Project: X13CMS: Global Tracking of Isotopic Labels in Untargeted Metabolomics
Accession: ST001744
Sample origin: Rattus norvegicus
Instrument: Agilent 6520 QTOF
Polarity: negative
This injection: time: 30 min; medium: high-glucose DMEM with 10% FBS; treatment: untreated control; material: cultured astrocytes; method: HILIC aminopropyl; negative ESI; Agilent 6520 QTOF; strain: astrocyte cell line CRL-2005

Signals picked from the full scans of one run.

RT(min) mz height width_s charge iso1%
24.46 780.042 2.9e3 21 - -
24.46 321.054 2.5e3 23 - -
24.48 597.077 8.2e3 22 - -
24.48 613.050 8.0e3 22 - -
24.50 376.000 4.1e3 41 - -
24.50 464.025 2.6e3 24 - -
24.50 614.044 2.5e3 20 - -
24.51 462.028 1.1e4 24 - -
24.51 447.052 5.0e3 14 - -
24.51 764.072 4.3e3 21 - -
24.53 340.104 1.3e4 36 1 21
24.53 393.007 4.8e3 27 - -
24.53 305.082 4.1e3 47 - -
24.53 504.003 3.9e3 14 - -
24.53 519.987 3.8e3 27 - -
24.53 748.099 2.8e3 22 - -
24.54 475.009 5.8e3 28 - -
24.54 544.028 4.3e3 23 - -
24.54 339.121 3.2e3 39 - -
24.54 629.021 3.0e3 24 - -
24.54 581.101 3.0e3 23 - -
24.54 468.035 2.7e3 31 - -
24.54 572.985 2.5e3 28 - -
24.54 598.072 2.5e3 12 - -
24.56 379.001 3.0e3 14 - -
24.57 150.016 8.2e3 46 - -
24.57 314.117 7.6e3 37 - -
24.57 144.065 5.5e3 37 - -
24.59 377.033 8.4e3 28 - -
24.59 308.094 4.8e3 39 - -
24.59 528.055 4.3e3 24 - -
24.59 626.030 3.0e3 27 - -
24.61 361.059 7.5e3 28 - -
24.61 165.991 4.5e3 42 - -
24.62 459.035 5.9e3 28 - -
24.62 354.120 5.3e3 34 - -
24.62 323.987 4.4e3 38 - -
24.62 301.040 3.1e3 36 - -
24.65 292.039 1.1e4 40 - -
24.65 224.022 5.5e3 52 - -
24.65 557.010 3.7e3 31 - -
24.67 541.037 2.8e3 24 - -
24.68 308.013 9.8e3 38 - -
24.73 390.015 7.8e3 38 - -
24.73 247.993 5.0e3 38 - -
24.75 487.995 3.9e3 39 - -
24.75 345.973 2.6e3 35 - -
24.75 421.964 2.6e3 42 - -
24.78 374.041 3.4e3 43 - -
24.79 405.989 6.4e3 42 - -
24.79 473.979 2.5e3 46 - -
24.81 307.146 3.7e3 54 - -
24.81 329.995 2.9e3 43 - -
24.82 503.968 2.8e3 18 - -
24.84 472.020 3.4e3 40 1 26
24.84 232.019 3.3e3 41 - -
24.86 475.003 2.8e3 8 - -
24.95 256.082 2.5e3 29 - -
25.00 683.264 2.6e3 76 1 41
25.00 102.957 2.5e3 48 - -
25.01 132.946 3.5e3 68 - -
25.03 224.979 3.8e3 31 - -
25.03 322.962 3.5e3 17 - -
25.07 116.972 9.4e3 59 - -
25.07 306.980 5.0e3 55 - -
25.11 158.988 1.4e4 143 - -
25.11 209.003 6.1e3 85 - -
25.11 118.968 3.4e3 51 - -
25.11 388.981 3.4e3 49 - -
25.11 500.973 3.1e3 49 - -
25.12 336.969 9.5e3 66 - -
25.12 404.961 3.5e3 38 - -
25.15 322.966 3.4e3 22 - -
25.17 75.009 3.7e3 32 - -
25.18 418.971 7.8e3 51 - -
25.18 402.997 6.9e3 53 - -
25.18 352.942 3.4e3 38 - -
25.21 171.026 6.4e3 66 - -
25.21 255.104 3.9e3 100 - -
25.23 291.005 4.1e3 54 - -
25.23 516.946 2.8e3 41 - -
25.25 278.984 4.3e3 175 - -
25.25 294.960 3.7e3 66 - -
25.26 157.993 8.2e3 109 - -
25.26 434.946 4.0e3 52 - -
25.26 376.961 3.6e3 59 - -
25.28 254.965 5.3e3 71 - -
25.31 387.024 3.3e3 54 - -
25.32 146.045 4.4e3 35 - -
25.34 360.984 3.3e3 41 - -
25.36 305.021 1.1e4 165 1 11
25.36 103.039 3.0e3 43 - -
25.39 196.982 4.9e3 250 - -
25.39 236.065 2.5e3 72 - -
25.46 166.061 3.5e3 46 - -
25.48 256.087 2.5e3 22 - -
25.56 395.184 2.9e3 9 - -
25.56 360.990 2.6e3 10 - -
25.61 270.094 2.6e3 52 - -
25.65 285.098 5.0e3 175 - -
25.67 296.120 3.6e3 49 - -
25.68 271.083 8.2e3 182 - -
25.70 423.052 4.6e3 60 - -
25.72 257.106 8.8e3 9 - -
25.72 395.186 5.1e3 53 - -
25.72 201.027 4.7e3 9 - -
25.72 341.048 3.0e3 56 - -
25.73 276.085 3.9e3 40 - -
25.73 167.066 2.8e3 59 - -
25.75 244.077 3.9e3 61 - -
25.75 505.054 3.6e3 56 - -
25.78 203.054 4.4e3 51 - -
25.79 329.157 1.1e4 46 - -
25.79 489.080 3.4e3 66 - -
25.81 309.102 1.3e4 85 1 17
25.81 407.078 7.3e3 67 - -
25.81 245.068 4.1e3 59 - -
25.81 493.162 3.3e3 46 - -
25.81 497.247 2.8e3 36 - -
25.81 147.101 2.5e3 57 - -
25.84 228.102 7.6e3 73 - -
25.84 192.068 3.2e3 171 - -
25.86 325.075 9.2e3 70 - -
25.86 411.160 4.8e3 54 - -
25.86 481.268 3.4e3 44 - -
25.87 283.063 3.5e3 44 - -
25.87 365.065 3.0e3 89 - -
25.89 185.080 1.0e4 181 - -
25.89 273.092 2.7e3 8 - -
25.90 229.066 7.6e3 90 - -
25.90 273.087 3.0e3 34 - -
25.92 257.102 8.3e3 30 - -
25.92 193.053 8.2e3 175 - -
25.93 356.183 6.6e3 82 - -
25.97 201.030 5.1e3 68 - -
25.98 241.084 8.0e3 79 - -
25.98 267.091 4.9e3 106 - -
25.98 391.104 4.8e3 77 - -
26.00 371.182 1.0e4 76 1 24
26.00 273.092 2.7e3 45 - -
26.01 257.101 7.5e3 10 1 21
26.01 325.157 6.3e3 120 - -
26.01 399.222 3.1e3 82 - -
26.04 331.178 1.1e4 115 - -
26.07 167.069 2.9e3 90 - -
26.14 263.066 3.0e3 71 - -
26.15 358.170 4.0e3 92 - -
26.22 441.232 3.5e3 85 1 37
26.23 196.071 4.7e3 70 - -
26.23 283.059 3.3e3 22 - -
26.28 300.099 2.7e3 11 - -
26.31 286.063 2.8e3 12 - -
26.37 303.111 4.2e3 39 - -
26.37 203.043 2.9e3 9 - -
26.39 300.095 3.3e3 17 - -
26.40 254.964 2.5e3 78 - -
26.47 283.054 2.9e3 22 - -
26.54 257.066 4.8e3 6 - -
26.54 257.104 4.3e3 26 - -
26.61 151.025 1.2e4 49 1 9
26.73 257.069 5.5e3 19 - -
26.78 360.990 2.5e3 16 - -
26.80 343.149 3.1e3 76 - -
26.89 203.018 2.7e3 14 - -
26.90 263.065 2.6e3 14 - -
26.92 286.061 3.8e3 46 - -
27.00 283.045 2.6e3 14 - -
27.03 292.078 1.1e4 74 - -
27.12 142.981 4.3e3 19 - -
27.14 257.070 4.9e3 35 - -
27.15 286.064 3.0e3 8 - -
27.28 360.984 2.5e3 16 - -
27.31 286.065 2.7e3 6 - -
27.33 301.094 6.6e3 108 - -
27.40 300.099 2.7e3 13 - -
27.47 87.009 7.5e3 182 - -
27.48 167.067 2.5e3 51 - -
27.58 275.105 6.7e3 74 - -
27.58 269.085 4.0e3 70 - -
27.59 315.111 3.2e3 87 - -
27.62 285.098 3.5e3 23 - -
27.69 299.066 2.9e3 9 - -
27.72 83.025 5.4e3 357 - -
27.78 157.057 6.2e3 42 - -
27.86 192.955 3.8e3 476 - -
27.89 263.007 3.2e3 33 - -
27.89 262.954 2.8e3 37 - -
27.91 179.053 7.4e3 189 - -
27.92 143.014 4.6e3 11 - -
28.00 181.008 9.6e3 292 - -
28.00 116.966 3.0e3 92 - -
28.05 198.967 2.5e3 43 - -
28.06 247.039 2.6e3 111 - -
28.08 114.980 4.9e3 263 - -
28.08 258.984 3.3e3 208 - -
28.09 285.098 3.1e3 13 - -
28.11 176.982 1.4e4 387 - -
28.12 159.004 6.3e3 28 - -
28.12 56.996 2.9e3 84 - -
28.12 246.979 2.6e3 185 - -
28.22 299.004 6.9e3 121 - -
28.23 143.015 4.2e3 18 - -
28.25 215.033 2.9e3 72 - -
28.26 241.003 2.5e3 8 - -
28.30 256.993 4.0e3 57 - -
28.31 241.013 2.5e3 9 - -
28.33 202.026 7.2e3 94 - -
28.33 218.005 3.2e3 110 - -
28.36 174.991 8.1e3 74 - -
28.37 236.990 6.6e3 87 - -
28.44 68.996 3.3e3 311 - -
28.48 283.028 5.5e3 75 - -
28.51 159.003 5.6e3 30 - -
28.53 241.014 2.6e3 5 - -
28.55 203.022 6.2e3 99 - -
28.56 256.993 3.3e3 28 - -
28.62 143.016 4.2e3 37 - -
28.69 342.117 3.0e3 68 - -
28.72 348.136 6.9e3 60 - -
28.86 193.066 3.5e3 7 - -
28.97 158.997 3.8e3 6 - -
29.22 158.991 4.3e3 40 - -
29.33 263.007 3.3e3 56 - -
29.36 118.049 6.8e3 126 - -
29.39 368.123 2.6e3 66 - -
29.44 145.061 4.2e3 30 - -
29.47 193.063 4.8e3 72 - -
29.47 389.114 3.0e3 61 - -
29.50 280.101 1.2e4 83 - -
29.50 395.134 7.7e3 63 - -
29.55 220.090 4.9e3 62 - -
29.55 285.104 3.9e3 115 - -
29.56 411.108 3.3e3 60 - -
29.56 312.129 3.1e3 59 - -
29.56 217.079 2.4e3 21 - -
29.94 158.994 3.5e3 17 - -
29.95 193.059 4.5e3 7 - -
30.00 143.020 4.1e3 57 - -
30.11 207.068 6.9e3 480 1 16
30.12 272.105 4.1e3 78 - -
30.19 158.996 3.3e3 6 - -
30.19 322.132 2.9e3 83 - -
30.20 193.052 4.7e3 130 - -
30.20 196.984 2.6e3 52 - -
30.22 285.099 3.7e3 166 - -
30.66 143.025 3.9e3 134 - -
30.70 247.039 3.5e3 211 - -
30.72 308.097 8.4e3 67 - -
30.88 61.989 9.9e3 228 - -
30.89 271.086 2.5e3 11 - -
30.97 219.005 2.6e3 21 - -
31.05 215.032 3.1e3 152 - -
31.06 221.053 6.5e3 159 - -
31.08 281.246 2.6e3 720 - -
31.09 284.029 3.0e3 89 - -
31.13 173.006 3.6e3 100 - -
31.13 154.946 2.8e3 144 - -
31.16 334.965 3.0e3 81 - -
31.16 338.995 2.8e3 63 - -
31.20 374.988 5.8e3 66 - -
31.20 314.974 2.5e3 78 - -
31.25 256.993 6.6e3 120 - -
31.28 220.994 3.5e3 83 - -
31.31 219.003 3.6e3 91 - -
31.31 332.980 2.7e3 84 - -
31.33 258.979 3.8e3 110 - -
31.33 271.085 2.7e3 41 - -
31.34 187.008 4.1e3 108 - -
31.36 359.011 8.1e3 74 - -
31.36 318.992 6.2e3 88 - -
31.36 394.977 2.9e3 78 - -
31.38 381.003 3.3e3 91 - -
31.38 285.020 2.4e3 18 - -
31.39 301.016 2.6e3 29 - -
31.42 208.933 3.0e3 55 - -
31.42 416.967 2.7e3 80 - -
31.47 317.001 4.4e3 86 1 25
31.53 218.005 9.3e3 95 - -
31.56 237.992 5.7e3 100 - -
31.56 288.082 3.3e3 43 - -
31.61 343.035 4.9e3 70 1 38
31.64 283.026 1.1e4 93 - -
31.66 254.956 3.1e3 182 - -
31.77 301.016 2.6e3 38 - -
31.88 252.968 5.3e3 117 - -
31.97 241.014 4.2e3 119 - -
31.99 240.964 2.6e3 30 - -
32.14 160.015 2.8e3 99 - -
32.20 240.963 3.0e3 23 - -
32.24 161.011 2.9e3 18 - -
32.47 161.014 2.7e3 8 - -
32.49 193.043 5.2e3 19 - -
32.50 175.041 1.2e4 448 - -
32.50 333.057 5.3e3 19 - -
32.56 134.969 5.3e3 52 - -
32.59 198.960 2.7e3 62 - -
32.63 117.003 3.7e3 83 - -
32.64 132.981 4.6e3 71 - -
32.67 156.945 2.4e3 31 - -
32.69 116.960 4.0e3 43 - -
32.69 90.971 2.9e3 38 - -
32.70 95.980 4.2e3 142 - -
32.72 161.010 2.7e3 21 - -
32.72 122.967 2.4e3 32 - -
32.74 100.985 5.7e3 32 - -
32.75 143.023 2.7e3 13 - -
32.77 56.996 7.0e3 37 - -
32.78 96.977 5.4e3 38 - -
32.83 154.011 1.1e4 12 - -
32.86 214.026 5.7e3 19 - -
32.86 208.019 2.9e3 12 - -
32.91 287.046 7.2e3 14 - -
32.91 323.042 5.7e3 23 - -
32.92 135.038 1.1e4 24 1 11
32.92 302.062 5.2e3 22 - -
32.92 115.002 3.8e3 23 - -
32.92 186.022 3.1e3 38 - -
32.97 470.091 4.3e3 19 - -
32.97 486.073 3.8e3 6 - -
32.97 492.073 2.5e3 22 - -
32.99 88.040 1.3e4 23 - -
32.99 303.064 6.6e3 19 - -
33.00 230.035 3.4e3 5 - -
33.00 129.039 2.9e3 22 - -
33.02 229.042 3.1e3 28 - -
33.02 464.083 3.0e3 22 - -
33.03 486.081 3.7e3 12 - -
33.05 353.030 1.1e4 23 - -
33.05 506.088 4.0e3 21 - -
33.05 130.043 3.2e3 22 - -
33.05 359.042 2.5e3 25 - -
33.06 293.097 2.8e3 19 - -
33.08 244.013 1.0e4 27 - -
33.08 500.077 6.2e3 18 - -
33.08 150.058 5.7e3 19 - -
33.08 355.034 3.1e3 23 - -
33.08 478.093 3.0e3 14 - -
33.10 484.105 5.4e3 18 1 27
33.11 318.079 3.6e3 22 - -
33.11 522.061 3.5e3 22 - -
33.16 230.040 3.0e3 13 - -
33.25 184.000 5.7e3 36 - -
33.30 831.128 4.3e3 13 1 34
33.30 208.018 3.5e3 20 - -
33.31 809.147 7.6e3 12 1 35
33.33 137.035 3.2e3 27 - -
33.36 540.049 9.9e3 17 - -
33.36 667.112 2.6e3 15 - -
33.38 160.060 1.2e4 17 - -
33.41 562.031 3.6e3 16 - -
33.41 245.111 3.1e3 27 - -
33.42 684.077 5.3e3 16 1 30
33.42 143.028 2.5e3 15 - -
33.63 189.001 3.6e3 18 - -
33.64 90.971 2.7e3 54 - -
33.69 132.982 2.6e3 56 - -
33.77 143.031 2.7e3 22 - -
33.78 95.980 4.5e3 55 - -
33.78 286.107 4.1e3 25 - -
33.78 303.129 3.1e3 23 - -
33.83 193.053 3.2e3 58 - -
33.86 122.967 5.5e3 47 - -
33.88 260.021 6.5e3 22 - -
33.96 143.029 2.6e3 8 - -
34.06 188.938 2.5e3 52 - -
34.14 61.989 1.2e4 59 - -
34.27 195.048 2.5e3 43 - -
34.30 60.993 5.6e3 51 - -
34.30 274.102 5.0e3 15 1 26
34.30 122.977 4.9e3 18 - -
34.31 180.951 8.1e3 31 - -
34.31 144.976 6.2e3 32 - -
34.31 120.017 2.5e3 12 - -
34.33 266.039 3.9e3 30 - -
34.33 167.029 3.4e3 20 - -
34.33 142.995 3.2e3 55 - -
34.35 182.057 1.3e4 23 - -
34.35 278.044 1.0e4 30 - -
34.35 78.960 9.8e3 25 - -
34.35 228.062 4.4e3 24 - -
34.35 154.061 4.1e3 41 - -
34.35 449.104 3.1e3 18 - -
34.35 427.122 3.0e3 17 - -
34.35 118.952 2.8e3 34 - -
34.36 461.108 5.2e3 18 - -
34.36 280.035 4.7e3 18 - -
34.36 425.144 3.5e3 16 - -
34.36 135.032 3.2e3 77 - -
34.38 178.968 4.8e3 46 - -
34.38 425.141 3.6e3 14 - -
34.41 169.044 2.5e3 22 - -
34.42 118.048 5.3e3 48 - -
34.52 122.974 4.0e3 5 - -
34.61 92.034 3.2e3 191 - -
34.64 497.163 5.2e3 28 1 30
34.64 185.076 3.0e3 320 - -
34.66 248.076 9.3e3 34 2 24
34.66 181.006 3.5e3 206 - -
34.69 143.029 3.1e3 53 - -
34.69 248.578 2.6e3 27 - -
